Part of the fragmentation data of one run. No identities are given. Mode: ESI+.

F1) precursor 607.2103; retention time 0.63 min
226.0831:100 240.0600:75 225.0541:70 221.0900:45 166.8370:35 148.9370:34 360.2010:33 300.0230:31 295.1121:29 296.3260:27 486.0300:27 298.3310:26 298.7921:25 238.9160:25 239.2430:25 278.9731:24 449.3931:23 133.0600:23

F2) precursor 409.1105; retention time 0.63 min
271.0870:100 228.9550:95 349.0770:5 362.8660:4 382.9510:3 230.9180:3 337.9241:3 57.0490:2 235.0551:2 162.9681:2 289.2661:2

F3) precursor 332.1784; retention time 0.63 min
149.0470:100 98.9830:28 272.0201:23 223.0051:16 230.0281:15 108.1090:12 315.0561:9 228.9560:9 225.0380:8 313.8830:7 112.9980:6 91.0540:6 218.9530:5 203.0630:5 161.0231:4 96.8830:4 241.9820:4 269.1240:4

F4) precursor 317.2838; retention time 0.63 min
95.1330:100 56.9961:92 257.1131:82 203.1301:73 121.0000:64 71.0330:53 85.9330:49 129.0870:48 243.0730:45 109.0621:43 214.8900:39 163.2110:38 54.8940:35 204.1460:35 255.3090:34 210.1650:34 159.1720:33 107.0120:33

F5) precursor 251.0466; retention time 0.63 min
235.0950:100 58.9860:89 196.1640:71 56.9480:42 59.9950:28 101.0180:21 224.0860:20 150.0561:16 191.0420:14 228.7560:12 99.1200:11 206.0650:10 121.1060:10 179.0570:10 169.9790:9 123.0880:9 163.9730:9 117.0330:9

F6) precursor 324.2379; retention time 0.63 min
58.9631:100 101.0700:87 115.0340:68 56.9290:30 148.9601:22 113.1250:21 306.0620:18 282.2050:17 87.0180:16 150.1770:14 232.2140:12 124.8790:12 145.1040:12 278.1050:12 285.7050:10 272.0341:9 69.0140:9 182.9780:9

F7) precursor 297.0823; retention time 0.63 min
280.9790:100 56.9871:83 229.0370:56 83.0720:44 282.8910:34 95.1111:34 284.9201:30 85.0481:24 68.9780:24 80.9920:23 227.9670:22 257.8730:20 282.1541:20 54.9360:19 99.0501:17 91.0240:16 227.0890:15 93.0801:14

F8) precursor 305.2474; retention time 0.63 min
99.0170:100 113.0500:14 56.9301:12 73.0730:12 54.9051:9 107.0511:7 217.0661:7 81.0520:7 288.2920:5 112.1360:5 88.0641:5 141.0561:5 142.0321:4 164.0820:4 89.0460:4 97.0360:4 178.1650:4 260.1570:4

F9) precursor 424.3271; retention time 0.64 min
99.0260:100 352.1500:15 204.9830:7 56.9461:5 391.8081:5 97.0010:4 270.0050:4 406.4060:4 167.1680:4 219.8490:4 307.2891:4 163.1631:4 255.0670:3 390.2231:3 181.8770:3 383.3950:3 123.0550:3 156.9840:3

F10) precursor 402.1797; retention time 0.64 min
99.0370:100 296.0640:67 224.9380:66 225.9880:62 100.0290:42 240.0421:41 222.0701:38 171.1830:35 239.0370:29 167.0760:22 221.1241:21 294.9050:21 300.2170:20 299.8720:16 148.9441:14 314.0670:14 167.9950:13 184.9271:12

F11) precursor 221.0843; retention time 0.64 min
149.0240:100 91.0800:16 72.9640:16 92.9550:9 74.9781:7 208.9810:6 121.0321:6 177.0720:4 135.1440:4 44.9690:3 167.0920:3 163.0231:3 145.0360:3 109.0931:3 94.9710:3 88.9960:2 68.9720:2 82.9710:2

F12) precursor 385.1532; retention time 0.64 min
226.9980:100 224.9590:62 241.1180:46 239.0190:35 300.9580:33 221.1331:30 166.8891:28 299.0080:26 223.0990:26 72.9650:25 90.9640:23 226.0021:21 297.0620:17 240.0220:16 168.9480:15 298.1630:15 148.8690:15 221.9850:14

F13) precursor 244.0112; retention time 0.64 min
115.0800:100 68.9950:62 161.9490:38 218.0380:32 54.9170:17 96.9420:16 163.9721:15 82.9751:13 108.9400:12 141.0920:12 132.0411:11 73.0190:11 111.0160:10 134.0250:10 193.1170:9 159.9590:7 128.9391:6 114.1560:6

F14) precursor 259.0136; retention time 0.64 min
215.0650:100 158.9340:82 101.1220:77 111.0390:64 128.9780:60 175.0351:46 56.9450:43 99.0261:40 54.9871:38 213.0401:36 241.2120:36 189.1680:36 83.0530:32 167.0121:30 86.0921:28 71.0791:28 69.0120:23 199.0200:22

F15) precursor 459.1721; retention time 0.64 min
239.2090:100 225.0460:80 226.0341:77 300.0030:75 167.0360:66 240.0470:64 222.0570:62 148.8830:61 299.1711:53 150.0170:48 221.1310:45 72.9281:34 167.9221:30 295.9920:29 370.1300:27 91.0120:24 295.1251:22 226.8410:17

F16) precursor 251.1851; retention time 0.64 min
235.1190:100 58.9470:85 57.0610:40 59.9211:28 193.1840:24 195.9250:23 98.9530:21 101.0450:19 150.0490:19 148.9820:18 139.9721:17 228.7990:17 120.1070:13 224.0131:13 207.9680:12 194.9710:12 85.0290:12 234.0550:10

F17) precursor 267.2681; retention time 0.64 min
248.9350:100 99.0250:47 56.9810:45 150.9910:30 207.2660:29 84.9740:27 83.1110:24 243.9971:24 105.1381:24 123.0331:24 95.0311:23 231.2160:23 149.0140:21 135.1711:20 97.0851:20 158.8980:20 55.0030:20 212.9150:19

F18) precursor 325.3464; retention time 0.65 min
57.0321:100 307.1601:51 70.9930:47 85.0410:38 95.0430:25 82.8811:24 177.0060:21 179.0870:19 86.0231:19 90.9351:18 121.1051:17 68.9680:17 252.9380:16 185.1081:13 209.2111:13 278.9810:12 170.9170:12 288.9370:12

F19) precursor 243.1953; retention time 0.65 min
113.0611:100 56.9851:39 158.9610:39 127.0990:34 95.1270:34 81.0871:32 201.9131:30 197.1310:24 207.0110:21 149.0480:20 104.8720:20 121.0150:20 145.1311:19 183.0561:19 165.0191:18 114.0370:18 111.0991:18 116.9451:17

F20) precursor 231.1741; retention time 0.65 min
231.1741:100 185.1170:19 175.0021:18 213.0900:18 157.1530:16 109.0110:14 115.0890:14 57.0080:14 100.1390:13 161.0750:13 149.1320:12 69.0291:12 170.8780:10 136.9260:9 54.9740:9 167.0291:8 120.8900:8 111.1240:8

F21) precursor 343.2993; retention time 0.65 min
163.0350:100 104.9890:73 220.0790:60 91.0380:45 101.1120:26 73.0040:24 325.1660:22 99.0451:21 202.2500:20 93.0370:19 241.0101:15 201.9430:15 109.0371:12 327.2590:12 56.9941:11 148.8751:10 72.0400:9 129.0040:9

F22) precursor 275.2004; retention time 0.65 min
257.2110:100 201.1570:87 135.1200:85 71.0430:79 109.1031:78 83.0960:78 57.0561:68 104.9710:67 121.1261:61 137.0721:47 95.0181:47 107.1401:47 123.0290:43 161.0531:42 132.9830:41 80.9811:40 229.1551:38 149.0821:38

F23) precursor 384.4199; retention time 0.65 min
58.9401:100 117.0870:70 56.9040:25 219.0951:20 234.0330:19 125.1060:16 80.9350:15 175.1760:14 349.2650:13 184.0331:13 302.2780:13 284.7740:12 142.0971:11 251.1480:11 366.3780:10 136.1720:10 232.8360:10 368.2800:10

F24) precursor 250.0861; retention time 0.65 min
101.0850:100 58.9470:88 232.0351:77 56.9021:61 104.8700:52 81.0340:50 79.0791:49 193.9760:49 90.9781:44 162.2030:44 204.0410:43 98.9551:32 106.0720:29 69.1001:28 55.9150:27 87.9711:27 221.7900:27 71.0111:25

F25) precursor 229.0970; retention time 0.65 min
100.0841:100 101.0970:86 109.0140:54 108.0781:28 202.1920:24 68.9960:22 115.0700:19 70.0551:17 148.0670:16 115.9810:16 167.1260:15 56.8941:15 184.0700:15 156.0680:14 211.9070:11 137.0190:10 89.0431:10 195.1690:9

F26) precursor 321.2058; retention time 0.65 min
98.9810:100 120.9270:21 97.0431:21 275.0540:21 210.8761:20 110.9710:18 171.0310:17 148.9990:13 303.1720:12 157.1391:12 184.9890:11 84.9470:11 88.9590:11 175.0180:10 261.2950:10 124.9720:10 163.1480:9 72.9711:8

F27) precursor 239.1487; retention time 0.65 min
222.0100:100 91.0330:64 72.9430:51 158.1120:51 72.0311:44 56.9190:38 123.1221:35 92.9570:31 211.8590:30 73.9971:29 124.0930:28 58.9441:28 70.9810:22 102.9700:21 133.0851:20 143.0840:20 101.0841:17 137.9381:16

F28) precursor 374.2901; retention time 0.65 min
213.0920:100 73.0550:52 356.1490:47 357.9110:41 90.9690:41 287.7950:36 149.1441:27 287.3080:26 286.1220:23 92.9900:23 73.9690:22 127.0730:21 285.0450:21 112.0530:20 69.0471:19 338.8350:19 286.8551:18 143.0431:18

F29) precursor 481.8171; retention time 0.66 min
407.8410:100 425.9780:21 443.8540:11 426.4490:11 398.7320:11 294.3030:9 401.2740:8 351.0600:8 316.3490:8 361.9700:7 331.9101:7 345.0640:7 207.1571:7 164.1761:7 398.3680:6 480.0710:6 369.9300:6 389.4250:6

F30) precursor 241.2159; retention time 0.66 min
57.0350:100 54.9250:75 96.9810:61 109.0991:59 95.0560:57 69.0011:56 71.0191:52 105.1161:50 83.0060:44 213.1251:43 81.0331:41 157.0080:36 121.0690:34 185.0260:33 114.1501:32 223.2531:30 99.0370:29 196.9940:28

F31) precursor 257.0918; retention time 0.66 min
56.9551:100 107.9270:78 136.0540:47 71.0440:43 69.0171:41 81.0071:35 123.1201:34 229.1800:32 141.1260:31 94.9540:29 122.0190:29 183.0401:29 54.9850:28 173.0411:28 97.0450:27 239.0250:26 88.9900:24 99.0470:23

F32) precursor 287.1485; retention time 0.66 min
99.0140:100 111.0890:33 54.9180:33 69.0260:28 269.2460:23 160.9440:19 73.0740:18 161.9080:16 125.0110:13 144.9361:13 56.9010:13 218.1150:13 95.1100:12 224.9001:11 146.9290:10 171.9390:10 113.0080:10 215.1501:9

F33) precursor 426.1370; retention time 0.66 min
203.1290:100 185.1301:28 139.0791:28 71.0030:15 121.0390:11 57.0671:10 81.0430:3 149.1500:3 203.8360:3 97.0751:3 157.0941:2 167.0490:2 111.1220:2

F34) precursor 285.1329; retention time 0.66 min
285.1350:100 142.0760:81 144.1270:77 159.9860:59 99.0750:54 143.0580:50 268.9020:43 88.0760:36 57.0220:27 54.9510:26 243.9600:24 89.1161:21 97.0810:19 216.1430:17 82.9350:16 266.9790:16 124.9921:15 160.9820:14

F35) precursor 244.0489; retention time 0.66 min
83.0190:100 54.9141:84 159.9350:29 72.9361:21 215.9690:17 112.0410:12 84.9420:8 226.1600:7 157.9601:6 129.8900:6 233.8740:4 114.0600:4 131.9400:4 102.8990:4 191.1770:3 169.9840:3 180.1350:3 178.0250:2

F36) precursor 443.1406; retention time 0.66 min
203.1051:100 185.0981:28 139.1320:16 71.0400:11 121.0600:6 56.9770:6 239.0290:5 240.0280:4 222.0141:3 149.0350:3 315.2390:3 167.1320:2 221.1000:2

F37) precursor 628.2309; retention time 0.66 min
225.0191:100 227.0561:64 298.9590:45 295.9270:44 221.1830:39 299.9431:38 222.9780:37 239.1620:37 297.9190:36 297.1230:34 228.8470:31 228.0291:30 239.9550:25 313.2691:25 303.0540:24 585.9091:23 229.2720:23 167.0240:23

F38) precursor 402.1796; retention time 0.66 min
149.0311:100 71.0450:76 227.8181:47 56.9250:38 226.1191:37 298.1580:31 223.0820:29 241.1791:28 297.0970:27 226.9710:26 359.0800:25 224.1840:24 120.8681:22 299.9430:20 229.1200:19 85.0400:18 224.9161:18 72.9060:17

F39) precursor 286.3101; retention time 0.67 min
56.9590:100 219.0081:76 144.8780:68 244.9420:58 88.0451:45 162.9460:43 160.8440:41 142.9660:39 99.1290:38 97.1280:29 81.0040:27 55.0250:25 156.0711:24 71.0161:24 216.9450:24 83.0720:24 111.0810:23 85.1160:23

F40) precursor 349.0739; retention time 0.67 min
147.0540:100 228.9890:56 148.9960:18 271.0370:13 136.9911:8 95.1341:7 261.1190:7 100.0460:7 64.8910:6 331.1481:6 231.0060:5 185.0331:5 138.0920:4 70.9730:4 216.9721:4 226.9730:4 80.9811:4 275.1551:4

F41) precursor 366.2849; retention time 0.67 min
56.9130:100 58.9460:67 101.0770:42 115.0201:22 99.1070:20 150.9761:16 313.2701:14 156.9870:13 69.0640:11 323.8220:11 349.2070:10 88.1221:10 116.8921:10 216.9630:9 110.9521:9 275.9040:8 161.1410:8 331.3860:8

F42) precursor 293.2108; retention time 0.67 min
101.0041:100 149.1151:18 275.2000:17 58.9211:14 56.9400:12 237.1040:10 173.0610:8 122.9451:7 137.1330:7 71.0221:7 80.9311:6 209.2010:6 109.0951:5 94.9750:5 243.1741:4 107.0620:4 134.9481:4 202.1000:4

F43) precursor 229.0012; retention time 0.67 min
100.1000:100 101.0770:65 109.0730:40 69.9800:28 69.1021:25 202.1031:23 148.0401:19 156.0570:17 115.0150:16 113.1081:14 108.0230:14 89.0450:13 82.8760:11 135.0311:11 130.0760:11 194.9670:10 174.0700:9 56.0210:8

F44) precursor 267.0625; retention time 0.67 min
249.0470:100 56.9611:95 99.0820:71 85.0150:44 55.0040:43 95.1230:43 221.0091:41 135.1491:38 83.0010:38 109.0581:37 97.1350:35 123.0981:34 69.0061:33 81.0130:31 151.1110:28 133.0310:28 197.2480:27 137.0431:27

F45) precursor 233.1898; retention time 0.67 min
56.9600:100 145.0451:46 159.0591:37 58.9161:31 95.1290:29 163.1920:27 175.1320:27 134.9981:26 214.9170:26 104.9181:26 69.0420:25 81.0131:25 122.9441:24 215.2561:24 177.0350:24 187.0240:23 54.9010:22 119.1550:22

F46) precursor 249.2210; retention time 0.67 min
161.0551:100 193.1110:71 57.0360:49 58.9810:40 117.9950:29 109.0380:24 133.1111:21 203.0641:15 123.0571:13 188.9100:12 121.0731:11 79.0531:11 81.0081:10 68.9941:10 106.9640:10 149.0371:10 230.9470:9 93.0620:9

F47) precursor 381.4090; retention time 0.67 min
57.0031:100 204.8901:37 363.0060:37 239.2000:35 97.0611:30 240.1050:29 85.0181:27 335.1880:24 98.9870:20 260.9970:19 118.8990:19 106.9791:18 71.0030:18 177.1581:18 109.0640:18 293.1640:18 307.1021:16 253.2110:16

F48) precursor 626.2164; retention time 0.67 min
239.0390:100 221.0800:91 225.0840:89 227.0040:76 295.0520:61 297.0550:56 241.1691:56 371.0800:55 240.1690:44 296.1311:34 149.0291:34 223.0401:33 226.0240:32 167.0510:32 298.8820:32 301.1820:24 73.0020:23 368.9630:19

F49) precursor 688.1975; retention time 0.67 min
360.8231:100 359.0331:88 431.1471:67 431.9821:48 485.2810:46 419.9671:45 223.1100:44 515.1780:43 433.1021:39 148.9860:38 361.3100:38 361.7600:32 430.1990:32 362.9850:29 536.8690:28 478.0531:26 483.2040:23 345.0640:22

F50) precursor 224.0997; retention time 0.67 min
149.9100:100 148.8931:44 73.0080:33 100.1280:25 92.0110:21 210.0880:16 91.0161:16 167.8120:13 71.0061:10 177.9411:10 83.0310:9 54.9691:9 136.1010:8 73.9710:8 205.8670:8 96.0001:8 56.9801:8 209.0970:7

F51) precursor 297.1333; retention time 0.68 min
227.0470:100 54.9201:40 225.1470:34 81.0960:29 56.9260:26 72.9730:24 90.9820:20 283.1001:18 68.9850:15 229.0830:13 70.9500:11 226.1091:10 74.8910:9 83.1001:9 281.1540:8 97.1040:8 121.1430:7 92.9560:6

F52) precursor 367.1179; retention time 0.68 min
226.0240:100 244.2130:85 243.8660:62 58.9710:51 56.9400:33 84.9700:29 157.0161:24 184.7850:17 339.0240:14 121.0040:14 262.0140:14 207.1790:14 97.1060:13 268.8160:12 83.0060:10 90.9531:10 111.0061:10 279.0610:9

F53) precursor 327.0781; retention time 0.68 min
239.0120:100 221.0500:84 225.0350:39 99.0711:33 233.9961:14 154.0400:11 238.2820:7 91.0080:7 230.2620:5 228.9940:5 73.0730:5 310.2261:5 56.9351:5 68.9700:4 233.0791:4 123.1280:4 95.0051:4 141.1060:3

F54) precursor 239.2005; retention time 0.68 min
221.1490:100 91.0260:65 105.0090:45 73.0060:40 123.0131:25 57.0010:23 94.9900:17 133.0760:14 80.8871:14 69.0110:12 162.9301:12 83.0470:11 58.9320:11 164.8841:10 183.0680:10 109.0800:10 121.1220:9 149.0460:8

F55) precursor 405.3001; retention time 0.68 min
298.1160:100 148.9940:69 226.9640:63 241.1830:51 56.9280:48 226.0921:44 239.9961:41 242.0531:40 225.2071:39 222.0501:39 222.9451:33 114.0381:33 301.9331:28 99.0321:27 315.0101:26 296.1281:24 150.9821:23 178.8631:22

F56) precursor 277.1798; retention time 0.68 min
236.1661:100 59.9081:77 57.0571:47 160.1590:39 222.0601:38 108.0831:36 203.9590:25 163.0520:23 133.9731:18 177.0460:16 241.9621:16 232.2550:14 149.1831:14 171.0890:13 218.9450:12 175.1681:11 88.9581:11 159.2060:10

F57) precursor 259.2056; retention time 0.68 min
215.0851:100 111.0790:81 158.8990:75 128.9660:58 167.0610:49 101.0260:47 57.0051:43 231.0631:39 175.0720:34 146.9800:31 54.9610:29 212.9061:25 241.1811:24 98.9440:23 170.9691:22 217.1711:22 82.9460:21 203.2341:20

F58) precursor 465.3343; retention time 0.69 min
344.9601:100 363.0570:79 362.2010:77 223.2621:57 362.7490:51 395.0181:44 449.1820:40 361.6761:39 361.0700:38 393.1981:37 344.0700:34 377.9100:30 135.1640:30 402.9810:27 119.9651:26 300.2251:25 336.7640:23 196.9731:22

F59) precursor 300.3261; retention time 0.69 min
56.9511:100 282.1280:46 71.0480:41 89.0640:38 265.2240:31 137.0580:24 85.0531:24 83.0951:23 113.0370:22 283.8040:21 159.0330:20 123.0681:20 283.1731:18 201.9150:18 91.9480:18 69.0710:16 183.1110:16 115.1510:16

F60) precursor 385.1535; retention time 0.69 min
129.0370:100 110.9851:55 146.9890:53 227.0090:19 100.9940:18 71.0271:16 73.0691:12 285.1060:12 228.0590:11 221.9740:9 91.0570:9 242.0771:9 355.0391:8 355.3770:8 239.8261:8 56.9960:8 223.0850:8 246.9870:6

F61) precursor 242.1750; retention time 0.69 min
157.9940:100 216.0480:80 86.0940:59 126.0830:57 159.9450:30 114.0531:19 175.8990:18 56.9050:14 214.2411:12 219.0810:10 157.0671:10 213.8170:10 82.9020:9 54.9370:9 198.0930:9 95.0140:9 88.0301:9 112.9800:7

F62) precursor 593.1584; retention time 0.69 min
284.9641:100 355.3251:46 537.0461:44 238.8360:42 239.2460:29 435.1990:26 225.0990:25 417.1430:23 217.1480:22 220.8460:21 392.7390:19 481.8740:19 429.9950:19 287.7390:18 288.2610:17 391.2910:15 245.8511:15 390.0930:15

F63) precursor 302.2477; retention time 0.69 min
99.0350:100 213.0910:14 54.9740:10 81.0170:3 69.0900:3 102.0850:2 163.0810:2

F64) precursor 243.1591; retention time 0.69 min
112.9720:100 225.2200:39 70.9271:33 185.0830:30 202.0060:27 98.9631:26 83.0181:26 57.0350:25 158.9200:24 81.0140:22 111.1291:19 86.1230:19 131.0700:19 94.9811:18 141.0950:17 106.9220:17 105.0630:14 216.9510:13

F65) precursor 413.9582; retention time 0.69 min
339.3950:100 185.1140:76 219.0921:59 308.9711:57 140.1780:56 141.8610:55 360.0330:53 253.9710:49 226.9390:48 133.8660:42 361.2350:41 305.2960:41 255.8871:40 323.7061:39 313.2920:39 326.0430:38 404.0410:37 55.0670:36

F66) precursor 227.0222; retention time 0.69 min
100.0080:100 69.0400:34 114.0800:19 115.1060:15 108.0480:14 54.9410:12 88.0470:7 83.0670:7 150.9820:6 105.0670:5 73.0150:5 97.0581:4 142.0470:4 56.9900:3 111.0560:3 173.0981:3 88.9240:2 183.0911:2

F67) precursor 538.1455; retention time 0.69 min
298.9810:100 301.0800:85 416.9521:50 300.0431:36 148.9691:24 166.9670:23 222.9731:23 347.0440:17 505.2861:15 150.9551:12 240.0121:12 221.0030:11 415.9950:11 414.9300:11 283.1350:9 297.0210:8 73.0531:7 345.8761:7

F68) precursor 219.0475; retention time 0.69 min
91.0130:100 73.0490:100 95.0400:9 179.1790:6 161.1060:5 104.9580:4 74.9510:4 206.9670:3 142.8900:3 137.0600:3 175.0960:3 57.0171:2 193.1321:2 109.0240:2

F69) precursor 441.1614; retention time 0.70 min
99.0300:100 352.0591:37

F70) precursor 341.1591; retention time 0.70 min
99.0161:100 73.0740:80 90.9860:75 324.9050:26 54.9170:15 57.0190:7 81.0930:5 95.0551:4 74.9311:4 323.0911:3 117.1331:3 225.1741:2 269.1200:2 135.0661:2

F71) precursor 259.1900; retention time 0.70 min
215.0540:100 158.9040:98 212.9580:48 111.0640:45 99.0750:37 142.0301:37 101.0470:36 175.1480:31 54.9770:30 119.1481:29 129.0630:29 199.0270:25 94.9161:24 157.1370:24 56.9820:23 167.2031:22 161.0220:21 184.9380:20

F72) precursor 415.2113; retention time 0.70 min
119.1500:100 120.0991:67 345.8430:33 129.0770:28 72.9960:23 91.1120:16 85.0540:14 111.0301:13 56.9990:9 255.0650:9 70.9130:8 207.0550:8 98.9970:7 135.0421:6 251.8321:6 202.0201:6 327.9821:6 210.0900:6

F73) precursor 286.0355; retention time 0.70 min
162.9850:100 56.9641:94 245.0051:71 71.0390:58 269.8520:50 98.9930:37 82.9660:33 145.0670:32 218.9420:28 153.0460:25 215.2071:25 123.1070:23 143.0640:22 217.1600:20 94.9600:19 227.0240:19 269.3110:17 161.0640:17

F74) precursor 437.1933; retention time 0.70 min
98.9960:100 368.8851:65 312.0110:52 210.7760:49 402.3150:43 111.0441:36 295.0651:33 392.2151:31 311.1750:30 390.4140:27 320.7980:26 349.2760:25 405.1130:25 271.0680:24 199.1541:22 418.9060:22 88.0221:20 160.0820:20

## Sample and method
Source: Homo sapiens
MS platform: Orbitrap Eclipse
Sample: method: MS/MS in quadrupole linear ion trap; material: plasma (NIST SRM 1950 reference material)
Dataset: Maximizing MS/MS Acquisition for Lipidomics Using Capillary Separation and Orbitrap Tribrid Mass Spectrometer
